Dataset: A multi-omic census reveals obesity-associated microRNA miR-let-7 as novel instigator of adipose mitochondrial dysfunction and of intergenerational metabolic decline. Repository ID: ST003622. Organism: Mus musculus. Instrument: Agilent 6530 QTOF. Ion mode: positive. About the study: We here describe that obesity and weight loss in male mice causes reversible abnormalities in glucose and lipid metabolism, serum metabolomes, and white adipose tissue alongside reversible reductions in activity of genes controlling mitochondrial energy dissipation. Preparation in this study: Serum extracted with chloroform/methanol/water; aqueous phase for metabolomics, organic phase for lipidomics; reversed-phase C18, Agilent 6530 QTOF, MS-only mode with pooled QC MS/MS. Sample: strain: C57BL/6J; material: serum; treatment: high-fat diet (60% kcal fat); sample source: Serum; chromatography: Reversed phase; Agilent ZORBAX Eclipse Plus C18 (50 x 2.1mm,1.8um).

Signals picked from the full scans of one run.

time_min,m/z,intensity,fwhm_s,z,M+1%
5.61,419.317,8.5e2,2,-,-
5.61,557.291,3.1e3,2,1,29
5.61,535.308,1.0e3,2,-,-
5.61,300.291,9.6e2,3,-,-
5.61,300.198,9.4e2,2,-,-
5.61,483.203,6.7e2,5,-,-
5.62,601.314,1.4e3,2,1,28
5.62,358.127,4.0e3,3,1,23
5.62,640.391,2.2e3,2,1,41
5.62,121.139,1.7e3,7,-,-
5.62,374.101,1.1e3,2,-,-
5.64,478.265,2.1e3,2,1,33
5.64,571.250,7.4e2,7,-,-
5.64,483.210,9.7e2,2,-,-
5.65,235.097,1.8e3,2,-,-
5.65,407.172,9.5e2,2,-,-
5.65,522.290,9.5e2,2,-,-
5.65,217.090,9.3e2,2,-,-
5.65,285.134,9.2e2,2,-,-
5.66,191.104,2.8e3,2,1,11
5.66,109.101,1.1e3,2,-,-
5.66,367.174,1.6e3,6,-,-
5.67,130.049,1.6e3,2,-,-
5.67,151.110,9.4e2,4,-,-
5.68,149.023,1.8e3,2,-,-
5.68,209.082,9.6e2,2,-,-
5.68,315.174,7.3e2,2,-,-
5.68,439.177,6.7e2,2,-,-
5.69,106.085,6.6e2,10,-,-
5.70,121.172,1.0e3,5,-,-
5.70,277.141,1.0e3,12,-,-
5.70,121.140,2.0e3,5,-,-
5.70,169.124,6.9e2,3,-,-
5.71,337.168,1.0e3,4,-,-
5.72,230.248,3.5e3,2,-,-
5.72,527.226,8.4e2,4,-,-
5.72,455.226,7.2e2,3,-,-
5.73,456.331,1.1e3,1,-,-
5.73,512.335,2.3e3,3,-,-
5.73,534.313,1.4e3,3,1,36
